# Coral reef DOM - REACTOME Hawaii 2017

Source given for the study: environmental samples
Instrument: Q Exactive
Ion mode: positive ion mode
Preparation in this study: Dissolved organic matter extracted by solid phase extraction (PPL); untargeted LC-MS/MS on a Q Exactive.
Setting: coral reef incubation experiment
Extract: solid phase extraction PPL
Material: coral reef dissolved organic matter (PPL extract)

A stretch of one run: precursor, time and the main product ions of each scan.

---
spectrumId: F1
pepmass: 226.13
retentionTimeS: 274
x: [75.069, 123.056, 131.107, 132.062, 132.110, 133.111, 141.067, 147.033, 165.043, 168.091, 190.104, 197.112, 205.075, 209.165, 226.133]
ab: [10, 6, 7, 84, 4, 8, 43, 6, 4, 5, 4, 28, 14, 5, 100]

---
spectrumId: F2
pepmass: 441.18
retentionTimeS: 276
x: [111.044, 121.065, 151.076, 171.118, 173.097, 187.075, 189.091, 199.112, 201.091, 231.101, 241.123, 269.120, 271.133, 285.113, 287.128, 289.107, 303.123, 313.145, 317.140, 341.137, 345.134, 349.129, 359.150, 377.124, 377.162, 405.157, 423.172, 441.174]
ab: [31, 32, 38, 33, 34, 60, 33, 31, 36, 37, 39, 32, 39, 72, 35, 58, 34, 59, 36, 60, 31, 34, 84, 90, 71, 95, 32, 100]

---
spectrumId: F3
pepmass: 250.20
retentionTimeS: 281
x: [117.091, 131.107, 207.159, 232.097]
ab: [4, 100, 51, 7]

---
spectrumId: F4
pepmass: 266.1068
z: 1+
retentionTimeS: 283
x: [182.050, 231.070, 248.096, 266.107]
ab: [100, 6, 16, 50]

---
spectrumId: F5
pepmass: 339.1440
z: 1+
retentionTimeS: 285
x: [133.101, 135.080, 145.101, 147.081, 157.102, 161.096, 171.117, 173.096, 175.112, 187.112, 189.091, 191.107, 201.127, 203.107, 205.123, 215.107, 229.123, 233.117, 247.132, 257.117, 261.112, 275.128, 293.139, 303.122, 303.158, 321.133, 321.170, 339.143]
ab: [34, 24, 26, 24, 35, 30, 28, 24, 25, 30, 29, 26, 28, 25, 28, 45, 46, 34, 36, 50, 25, 90, 39, 47, 25, 71, 25, 100]

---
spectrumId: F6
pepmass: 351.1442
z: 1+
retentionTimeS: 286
x: [109.065, 113.060, 147.081, 157.101, 171.117, 173.096, 173.133, 185.096, 187.112, 199.112, 203.107, 217.123, 227.107, 231.136, 241.122, 243.139, 245.118, 259.132, 269.117, 269.153, 273.113, 287.128, 287.163, 305.139, 315.123, 333.134, 333.171, 351.145]
ab: [19, 21, 22, 21, 32, 21, 18, 20, 18, 26, 23, 21, 29, 24, 36, 20, 24, 34, 32, 19, 24, 75, 27, 46, 36, 71, 24, 100]

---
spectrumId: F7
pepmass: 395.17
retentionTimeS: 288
x: [157.101, 173.096, 185.096, 197.133, 201.091, 216.149, 227.107, 243.101, 257.117, 257.154, 267.138, 271.096, 271.133, 285.112, 285.148, 299.128, 303.123, 313.107, 313.143, 331.117, 331.154, 341.138, 349.128, 359.112, 359.150, 377.117, 377.165, 395.175]
ab: [32, 31, 30, 35, 32, 39, 35, 31, 38, 34, 35, 35, 36, 43, 47, 30, 36, 46, 71, 65, 93, 39, 38, 36, 77, 54, 55, 100]

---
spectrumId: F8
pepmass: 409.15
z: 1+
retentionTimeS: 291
x: [93.070, 105.070, 173.096, 177.091, 211.112, 225.092, 225.128, 241.122, 253.123, 271.133, 281.116, 283.132, 285.113, 285.148, 299.127, 313.143, 317.139, 327.123, 327.160, 345.133, 345.171, 355.117, 355.154, 363.145, 373.124, 373.166, 391.133, 391.178]
ab: [35, 36, 50, 35, 36, 40, 39, 40, 41, 59, 37, 33, 45, 34, 59, 39, 36, 62, 80, 100, 51, 37, 35, 81, 68, 50, 85, 53]

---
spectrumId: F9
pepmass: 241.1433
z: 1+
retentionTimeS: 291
x: [93.070, 95.086, 97.065, 99.044, 107.085, 109.101, 111.044, 111.081, 113.060, 121.101, 125.060, 129.055, 135.080, 137.096, 139.076, 145.101, 163.112, 165.091, 167.070, 177.128, 181.086, 181.123, 185.081, 195.101, 205.122, 223.097, 223.133, 241.144]
ab: [8, 11, 46, 30, 13, 66, 14, 17, 9, 10, 16, 14, 10, 13, 31, 13, 43, 11, 100, 10, 12, 10, 30, 50, 26, 8, 24, 77]

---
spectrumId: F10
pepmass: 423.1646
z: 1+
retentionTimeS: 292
x: [157.101, 163.075, 173.096, 187.112, 199.112, 209.132, 215.107, 253.122, 255.138, 257.117, 267.138, 271.133, 295.133, 297.148, 299.129, 313.142, 323.127, 331.154, 341.138, 341.176, 345.132, 359.112, 359.149, 369.135, 387.105, 387.143, 405.156, 423.165]
ab: [25, 24, 26, 24, 14, 25, 23, 37, 26, 24, 27, 34, 25, 25, 26, 37, 28, 28, 32, 27, 25, 29, 54, 24, 18, 49, 72, 100]

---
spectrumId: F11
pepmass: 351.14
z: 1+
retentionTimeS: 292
x: [113.060, 145.101, 157.101, 159.116, 171.117, 183.116, 185.132, 199.111, 203.106, 213.128, 215.106, 227.107, 241.122, 245.116, 259.133, 269.117, 269.152, 273.111, 287.127, 287.163, 291.123, 305.138, 315.123, 315.159, 319.109, 333.133, 333.171, 351.143]
ab: [25, 18, 24, 20, 28, 17, 20, 22, 19, 18, 19, 20, 42, 30, 37, 34, 21, 21, 54, 22, 18, 47, 35, 18, 30, 44, 31, 100]

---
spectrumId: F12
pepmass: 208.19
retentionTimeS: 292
x: [84.960, 102.970, 132.110, 143.997, 148.075, 149.060, 156.829, 160.935, 162.092, 190.086, 190.158]
ab: [100, 16, 17, 28, 22, 89, 14, 11, 23, 58, 13]

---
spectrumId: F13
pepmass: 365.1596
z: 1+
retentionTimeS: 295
x: [119.085, 145.101, 157.101, 159.117, 171.117, 183.117, 199.113, 201.091, 213.127, 231.101, 231.138, 241.123, 255.102, 255.138, 257.153, 259.132, 273.112, 273.147, 283.133, 287.128, 301.107, 301.142, 319.117, 319.154, 329.138, 347.111, 347.149, 365.159]
ab: [20, 21, 25, 19, 24, 18, 24, 18, 18, 20, 21, 25, 21, 44, 22, 21, 21, 29, 39, 20, 25, 56, 23, 34, 50, 31, 57, 100]

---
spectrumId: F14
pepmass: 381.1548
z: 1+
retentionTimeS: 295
x: [109.065, 119.086, 157.102, 171.117, 185.133, 187.111, 213.127, 215.107, 217.123, 229.122, 243.138, 253.123, 255.138, 257.116, 271.133, 275.127, 285.111, 289.144, 299.127, 299.164, 303.123, 317.139, 335.149, 345.134, 345.170, 363.144, 363.182, 381.151]
ab: [30, 29, 32, 25, 30, 25, 26, 25, 27, 42, 32, 33, 26, 32, 56, 35, 32, 31, 68, 25, 28, 76, 57, 70, 27, 92, 26, 100]

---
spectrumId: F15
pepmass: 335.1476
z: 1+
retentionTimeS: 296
x: [107.085, 119.085, 145.101, 157.101, 159.080, 159.117, 164.071, 173.096, 173.132, 183.116, 187.112, 201.091, 201.127, 211.112, 215.107, 225.128, 229.122, 243.137, 253.122, 257.117, 271.133, 273.149, 289.144, 299.127, 317.104, 317.140, 317.178, 335.148]
ab: [14, 14, 16, 18, 15, 18, 16, 17, 15, 19, 20, 16, 14, 19, 14, 13, 24, 26, 14, 15, 33, 13, 26, 22, 15, 40, 14, 100]

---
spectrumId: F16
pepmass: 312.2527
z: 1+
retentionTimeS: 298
x: [138.128, 142.123, 168.138, 186.149, 187.111, 266.140, 276.232, 294.135, 294.242, 295.116, 312.252]
ab: [4, 3, 20, 100, 3, 3, 52, 7, 46, 3, 22]

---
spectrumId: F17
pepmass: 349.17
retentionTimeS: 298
x: [119.085, 157.101, 161.096, 169.101, 171.117, 173.096, 183.116, 187.112, 197.133, 199.111, 215.106, 229.122, 241.121, 243.101, 243.138, 257.116, 257.153, 267.138, 275.129, 285.111, 285.148, 289.145, 303.122, 303.160, 313.143, 331.118, 331.155, 349.166]
ab: [20, 24, 18, 19, 32, 23, 18, 19, 22, 19, 27, 27, 18, 22, 23, 32, 25, 21, 20, 38, 57, 19, 45, 32, 34, 43, 53, 100]

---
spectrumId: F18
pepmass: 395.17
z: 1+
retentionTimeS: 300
x: [109.065, 157.101, 171.117, 173.096, 211.112, 213.128, 225.128, 229.122, 241.123, 243.101, 243.138, 253.122, 271.132, 285.113, 285.148, 289.143, 303.122, 303.159, 313.106, 313.143, 331.117, 331.154, 341.138, 349.129, 359.149, 377.117, 377.163, 395.174]
ab: [30, 30, 33, 37, 30, 35, 31, 39, 33, 28, 45, 30, 36, 31, 59, 36, 33, 35, 28, 78, 48, 75, 39, 38, 84, 50, 60, 100]

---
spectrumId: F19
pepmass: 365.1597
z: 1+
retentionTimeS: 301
x: [157.101, 171.117, 173.096, 185.133, 187.112, 199.112, 201.091, 213.128, 227.107, 229.122, 231.139, 241.122, 245.117, 255.138, 257.154, 259.132, 273.112, 273.149, 283.133, 287.129, 301.107, 301.143, 319.118, 319.154, 329.139, 347.112, 347.150, 365.159]
ab: [16, 23, 17, 17, 16, 16, 17, 22, 16, 17, 16, 21, 20, 33, 17, 18, 16, 28, 37, 20, 20, 54, 21, 32, 36, 20, 59, 100]

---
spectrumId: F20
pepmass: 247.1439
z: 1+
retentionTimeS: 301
x: [124.087, 159.117, 174.091, 174.128, 176.107, 184.112, 202.123, 212.107, 218.105, 229.136, 230.118, 247.144]
ab: [5, 3, 17, 13, 3, 3, 100, 8, 3, 5, 31, 61]

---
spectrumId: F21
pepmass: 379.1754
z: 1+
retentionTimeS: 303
x: [107.086, 109.065, 119.086, 157.101, 171.116, 173.096, 175.075, 213.127, 227.107, 241.122, 255.137, 269.117, 269.152, 271.132, 273.112, 273.148, 287.128, 297.112, 297.147, 301.143, 315.122, 315.158, 333.133, 343.117, 343.155, 361.123, 361.169, 379.176]
ab: [28, 24, 24, 30, 25, 23, 23, 22, 24, 40, 30, 39, 34, 27, 37, 25, 47, 33, 44, 30, 67, 61, 59, 38, 52, 67, 72, 100]

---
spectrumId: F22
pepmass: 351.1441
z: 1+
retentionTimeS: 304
x: [107.086, 113.060, 145.101, 157.101, 159.117, 161.096, 173.133, 185.096, 199.111, 203.107, 213.128, 227.106, 227.143, 241.122, 245.116, 259.133, 269.118, 269.153, 273.112, 287.127, 287.163, 291.123, 305.138, 315.122, 315.159, 333.134, 333.170, 351.142]
ab: [18, 29, 21, 23, 18, 19, 18, 17, 27, 19, 17, 23, 18, 28, 21, 33, 24, 19, 17, 47, 24, 17, 40, 40, 26, 54, 32, 100]

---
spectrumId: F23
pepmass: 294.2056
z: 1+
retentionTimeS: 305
x: [84.081, 102.091, 173.096, 196.133, 218.154, 231.138, 248.131, 276.124, 294.206]
ab: [6, 59, 3, 2, 6, 3, 2, 3, 100]

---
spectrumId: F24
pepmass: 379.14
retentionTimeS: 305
x: [157.102, 159.080, 171.117, 183.117, 189.091, 199.112, 211.112, 227.106, 241.123, 243.139, 245.117, 255.137, 259.132, 269.118, 269.153, 271.133, 287.128, 297.148, 301.143, 315.122, 315.158, 333.132, 333.168, 343.122, 343.153, 361.125, 361.167, 379.137]
ab: [17, 18, 18, 18, 19, 21, 17, 24, 19, 20, 18, 20, 22, 24, 25, 20, 19, 28, 19, 45, 46, 29, 25, 28, 30, 50, 47, 100]

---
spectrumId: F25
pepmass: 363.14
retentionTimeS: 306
x: [93.070, 105.070, 109.065, 119.086, 123.080, 133.101, 157.102, 171.117, 187.111, 197.133, 211.112, 213.127, 225.128, 229.122, 243.137, 253.122, 257.116, 271.133, 281.153, 291.194, 299.128, 299.163, 317.138, 327.123, 327.160, 345.133, 345.171, 363.143]
ab: [14, 13, 20, 16, 21, 13, 13, 13, 13, 14, 15, 16, 14, 15, 19, 19, 21, 21, 13, 40, 26, 14, 28, 14, 15, 39, 17, 100]

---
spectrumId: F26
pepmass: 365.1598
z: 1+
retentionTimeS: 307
x: [109.065, 157.101, 171.117, 173.096, 185.132, 187.112, 199.112, 213.127, 217.122, 227.107, 231.138, 241.123, 245.117, 255.137, 259.132, 273.111, 273.148, 283.132, 287.128, 301.106, 301.143, 305.138, 319.117, 319.154, 329.138, 347.113, 347.150, 365.159]
ab: [22, 20, 24, 20, 24, 22, 24, 30, 21, 26, 23, 27, 21, 40, 31, 21, 37, 27, 21, 21, 69, 24, 23, 42, 47, 26, 67, 100]

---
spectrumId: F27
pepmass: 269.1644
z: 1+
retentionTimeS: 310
x: [89.060, 105.070, 107.085, 122.096, 148.076, 187.112, 191.106, 205.122, 209.117, 223.989, 233.116, 251.127, 252.138]
ab: [3, 27, 3, 4, 9, 3, 4, 9, 3, 4, 6, 6, 100]

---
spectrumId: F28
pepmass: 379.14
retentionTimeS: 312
x: [185.096, 185.133, 197.132, 199.112, 203.107, 225.129, 227.107, 227.144, 229.122, 241.122, 243.138, 255.139, 269.118, 269.153, 273.112, 273.146, 287.128, 297.112, 297.148, 301.143, 315.122, 315.159, 333.133, 333.170, 343.154, 361.125, 361.170, 379.137]
ab: [15, 14, 15, 14, 15, 17, 15, 13, 14, 21, 15, 19, 16, 19, 14, 18, 19, 14, 25, 16, 33, 39, 27, 16, 33, 37, 40, 100]

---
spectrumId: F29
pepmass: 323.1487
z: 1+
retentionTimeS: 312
x: [109.065, 133.101, 145.101, 147.080, 159.117, 161.096, 171.117, 173.096, 173.132, 175.112, 185.132, 189.128, 191.107, 199.112, 203.106, 213.128, 217.123, 231.102, 231.138, 241.122, 245.117, 259.133, 277.143, 287.128, 287.164, 305.138, 305.175, 323.148]
ab: [17, 19, 23, 17, 23, 16, 24, 19, 19, 22, 20, 17, 17, 25, 24, 24, 24, 16, 24, 17, 20, 43, 42, 40, 17, 60, 21, 100]

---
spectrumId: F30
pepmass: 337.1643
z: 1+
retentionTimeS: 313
x: [107.085, 145.101, 157.102, 159.117, 171.117, 185.132, 187.112, 189.091, 203.107, 213.091, 217.122, 227.107, 231.102, 231.138, 241.122, 245.117, 245.154, 255.138, 259.132, 273.113, 273.147, 277.142, 291.123, 291.159, 301.142, 319.118, 319.154, 337.164]
ab: [25, 29, 37, 31, 34, 31, 31, 25, 30, 26, 37, 28, 25, 37, 31, 32, 30, 38, 34, 44, 63, 32, 28, 35, 61, 51, 78, 100]

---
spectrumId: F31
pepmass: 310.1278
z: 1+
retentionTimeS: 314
x: [109.065, 113.060, 123.080, 124.076, 145.101, 152.071, 190.123, 192.139, 201.127, 218.118, 220.133, 229.123, 236.128, 247.133, 264.123, 265.144, 266.139, 274.115, 274.148, 275.128, 278.138, 292.118, 292.155, 293.139, 310.128]
ab: [2, 3, 2, 3, 1, 7, 5, 5, 1, 8, 11, 3, 43, 4, 34, 3, 6, 2, 1, 4, 1, 18, 4, 5, 100]

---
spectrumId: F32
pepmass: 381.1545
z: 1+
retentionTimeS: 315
x: [93.070, 159.117, 171.117, 173.097, 201.128, 211.112, 213.128, 215.107, 229.123, 243.138, 253.123, 257.117, 257.155, 261.113, 271.133, 275.128, 289.143, 299.127, 299.164, 303.123, 317.139, 317.175, 335.151, 345.134, 345.173, 363.145, 363.187, 381.155]
ab: [13, 12, 16, 20, 12, 17, 12, 15, 20, 21, 17, 18, 13, 12, 27, 15, 20, 31, 18, 13, 41, 16, 20, 25, 20, 39, 16, 100]

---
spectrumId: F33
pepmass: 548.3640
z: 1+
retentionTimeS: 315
x: [81.070, 87.044, 89.060, 99.080, 131.070, 133.086, 143.107, 151.096, 177.112, 187.133, 195.123, 231.160, 239.149, 283.174, 447.345, 531.338]
ab: [7, 14, 100, 30, 4, 79, 10, 4, 20, 8, 6, 5, 8, 6, 5, 32]

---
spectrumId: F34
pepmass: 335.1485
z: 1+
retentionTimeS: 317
x: [107.085, 109.065, 119.086, 145.101, 157.102, 159.117, 171.117, 173.096, 173.133, 187.112, 197.132, 201.128, 203.107, 215.107, 215.144, 225.127, 229.123, 243.138, 253.123, 257.117, 271.133, 289.107, 289.143, 299.127, 299.164, 317.102, 317.139, 335.148]
ab: [15, 17, 15, 19, 26, 20, 18, 15, 16, 21, 16, 21, 13, 15, 25, 15, 27, 31, 14, 19, 45, 14, 41, 27, 18, 14, 56, 100]

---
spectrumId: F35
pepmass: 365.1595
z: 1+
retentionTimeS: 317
x: [107.086, 157.102, 159.117, 171.117, 173.096, 185.133, 195.117, 203.107, 213.128, 229.123, 231.138, 241.123, 244.097, 255.112, 255.138, 259.133, 273.148, 283.132, 301.113, 301.143, 307.152, 319.154, 329.138, 329.175, 347.112, 347.149, 347.185, 365.158]
ab: [20, 28, 23, 31, 21, 22, 22, 22, 25, 24, 20, 31, 29, 28, 42, 24, 25, 44, 24, 74, 26, 51, 46, 32, 24, 52, 42, 100]

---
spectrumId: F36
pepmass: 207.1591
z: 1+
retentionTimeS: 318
x: [83.086, 89.060, 101.096, 107.070, 131.107, 133.086, 145.122, 151.097]
ab: [6, 100, 12, 3, 4, 14, 3, 8]

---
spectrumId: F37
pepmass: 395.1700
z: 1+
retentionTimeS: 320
x: [157.102, 171.117, 173.096, 197.132, 199.112, 211.112, 215.107, 243.102, 243.138, 253.122, 257.154, 267.138, 271.133, 285.148, 289.142, 295.133, 303.158, 309.908, 313.143, 317.139, 331.154, 335.150, 341.139, 349.165, 359.150, 377.121, 377.160, 395.168]
ab: [32, 28, 30, 30, 37, 30, 28, 33, 39, 27, 32, 31, 29, 62, 29, 30, 27, 41, 73, 37, 89, 29, 35, 40, 68, 33, 80, 100]

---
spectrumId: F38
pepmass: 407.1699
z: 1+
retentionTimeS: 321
x: [105.070, 135.080, 147.081, 157.101, 199.112, 225.128, 227.106, 229.124, 241.122, 243.102, 255.138, 269.153, 283.133, 297.148, 301.143, 315.159, 325.144, 329.138, 343.154, 347.151, 353.138, 361.129, 361.167, 371.150, 371.187, 389.161, 389.203, 407.170]
ab: [16, 15, 15, 20, 17, 16, 16, 15, 16, 15, 22, 16, 25, 33, 22, 18, 28, 15, 48, 17, 15, 15, 33, 27, 15, 52, 17, 100]

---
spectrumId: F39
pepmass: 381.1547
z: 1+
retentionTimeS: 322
x: [119.086, 157.101, 173.096, 185.133, 201.092, 213.128, 215.107, 225.127, 229.122, 243.137, 253.122, 255.138, 257.117, 271.133, 271.169, 275.127, 289.143, 299.127, 299.163, 317.138, 317.174, 327.122, 327.159, 335.148, 345.134, 345.166, 363.140, 363.186]
ab: [44, 37, 39, 39, 38, 33, 39, 34, 50, 42, 33, 34, 62, 63, 32, 50, 42, 83, 60, 100, 43, 34, 47, 68, 65, 51, 87, 54]

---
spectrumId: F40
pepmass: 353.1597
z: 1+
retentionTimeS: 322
x: [145.101, 157.101, 159.117, 171.117, 173.096, 173.132, 187.111, 201.091, 201.127, 203.107, 215.108, 215.143, 225.127, 229.122, 243.138, 247.132, 257.118, 261.148, 271.132, 275.128, 289.107, 289.143, 299.127, 307.153, 317.138, 335.108, 335.148, 353.156]
ab: [25, 29, 27, 29, 32, 24, 37, 24, 40, 26, 41, 26, 31, 41, 59, 36, 27, 33, 70, 44, 30, 91, 31, 49, 77, 40, 100, 94]

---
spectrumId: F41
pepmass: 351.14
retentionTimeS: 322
x: [109.065, 113.060, 119.085, 145.101, 157.101, 164.071, 171.117, 173.096, 185.133, 199.112, 203.106, 217.122, 227.107, 241.122, 243.138, 245.116, 259.132, 269.117, 287.128, 287.164, 291.122, 305.138, 305.175, 315.121, 315.159, 333.134, 333.171, 351.142]
ab: [23, 25, 20, 24, 20, 21, 27, 20, 21, 19, 22, 19, 25, 23, 19, 28, 34, 21, 52, 33, 21, 42, 20, 36, 40, 41, 38, 100]

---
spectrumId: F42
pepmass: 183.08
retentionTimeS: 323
x: [98.984, 113.964, 127.015, 155.047, 165.055]
ab: [100, 4, 41, 13, 5]

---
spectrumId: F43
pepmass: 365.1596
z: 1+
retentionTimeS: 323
x: [133.101, 157.101, 159.117, 171.117, 173.096, 185.133, 199.112, 201.127, 213.128, 227.142, 229.123, 241.122, 245.117, 255.137, 259.132, 273.148, 283.133, 287.128, 301.108, 301.143, 305.137, 307.151, 319.153, 329.138, 329.175, 347.149, 347.186, 365.157]
ab: [19, 30, 26, 24, 20, 24, 30, 20, 26, 26, 22, 27, 19, 35, 30, 31, 35, 22, 23, 64, 26, 18, 54, 57, 19, 75, 38, 100]

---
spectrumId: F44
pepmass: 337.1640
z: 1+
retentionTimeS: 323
x: [133.101, 145.101, 157.101, 159.117, 161.096, 171.117, 173.133, 185.133, 199.112, 203.106, 217.123, 227.143, 231.101, 231.137, 245.116, 245.153, 255.138, 259.133, 260.164, 273.112, 273.148, 278.173, 291.121, 291.159, 301.143, 319.117, 319.154, 337.163]
ab: [17, 19, 23, 17, 19, 25, 17, 20, 18, 24, 24, 18, 19, 24, 26, 24, 27, 20, 18, 32, 51, 21, 19, 22, 46, 31, 55, 100]

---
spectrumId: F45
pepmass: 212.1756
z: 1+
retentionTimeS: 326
x: [152.143, 170.154, 212.176]
ab: [43, 100, 81]

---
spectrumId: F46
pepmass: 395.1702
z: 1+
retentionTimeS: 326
x: [107.085, 113.060, 119.086, 147.080, 157.101, 185.133, 203.107, 215.106, 225.128, 229.123, 241.122, 243.138, 253.122, 257.117, 269.154, 271.133, 285.148, 289.143, 299.128, 303.158, 313.143, 317.139, 331.154, 341.139, 349.165, 359.149, 377.161, 395.168]
ab: [26, 28, 27, 25, 27, 31, 28, 24, 33, 27, 29, 42, 26, 30, 24, 52, 54, 28, 29, 25, 79, 27, 100, 39, 39, 69, 95, 95]

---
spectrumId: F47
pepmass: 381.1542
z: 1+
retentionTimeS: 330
x: [157.101, 161.096, 171.117, 173.096, 185.132, 187.112, 203.107, 211.112, 215.107, 217.122, 225.127, 229.122, 243.139, 257.117, 257.154, 271.133, 275.128, 289.143, 299.127, 299.163, 317.139, 317.175, 327.122, 335.149, 345.134, 345.165, 363.140, 363.185]
ab: [33, 34, 42, 39, 32, 32, 35, 33, 34, 33, 34, 46, 57, 42, 42, 71, 40, 58, 62, 54, 100, 50, 34, 60, 62, 56, 83, 49]

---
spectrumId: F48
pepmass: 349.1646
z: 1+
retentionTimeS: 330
x: [93.070, 109.065, 119.085, 157.101, 159.117, 171.117, 173.096, 183.117, 187.112, 199.112, 203.107, 211.112, 215.107, 225.128, 229.123, 243.138, 257.118, 257.154, 267.138, 285.113, 285.148, 289.143, 303.122, 303.159, 313.143, 331.117, 331.155, 349.165]
ab: [24, 18, 18, 20, 20, 23, 21, 20, 23, 18, 18, 20, 22, 20, 23, 28, 24, 44, 28, 26, 53, 20, 24, 39, 37, 33, 63, 100]

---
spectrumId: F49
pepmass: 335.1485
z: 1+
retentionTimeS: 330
x: [107.086, 133.101, 145.101, 157.102, 159.117, 173.097, 183.117, 187.112, 199.112, 201.128, 215.107, 215.143, 225.128, 229.121, 243.138, 253.123, 257.118, 271.133, 271.169, 275.128, 286.107, 289.144, 299.128, 299.164, 317.139, 317.176, 318.134, 335.148]
ab: [18, 15, 21, 24, 20, 16, 19, 20, 15, 24, 16, 17, 21, 29, 32, 19, 20, 47, 21, 22, 22, 41, 36, 19, 58, 24, 26, 100]

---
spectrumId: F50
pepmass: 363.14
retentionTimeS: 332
x: [109.065, 157.101, 169.101, 185.133, 201.091, 211.147, 225.127, 229.123, 239.143, 253.122, 257.116, 257.153, 271.133, 271.169, 281.117, 281.153, 285.111, 285.148, 289.144, 299.127, 299.163, 317.138, 317.174, 327.122, 327.159, 345.133, 345.170, 363.142]
ab: [15, 18, 15, 14, 13, 13, 18, 16, 14, 17, 21, 18, 20, 14, 14, 16, 14, 18, 13, 37, 33, 35, 27, 14, 33, 27, 36, 100]

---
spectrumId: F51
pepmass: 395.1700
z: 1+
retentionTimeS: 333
x: [107.086, 109.065, 113.060, 145.101, 161.096, 173.096, 199.111, 201.091, 211.112, 229.122, 243.137, 257.154, 267.138, 271.132, 285.148, 289.143, 295.133, 299.127, 303.158, 313.142, 317.138, 331.154, 341.139, 349.165, 359.148, 377.121, 377.160, 395.170]
ab: [23, 25, 26, 28, 22, 25, 22, 26, 30, 23, 32, 26, 28, 35, 40, 28, 22, 26, 27, 51, 22, 91, 41, 36, 63, 26, 74, 100]
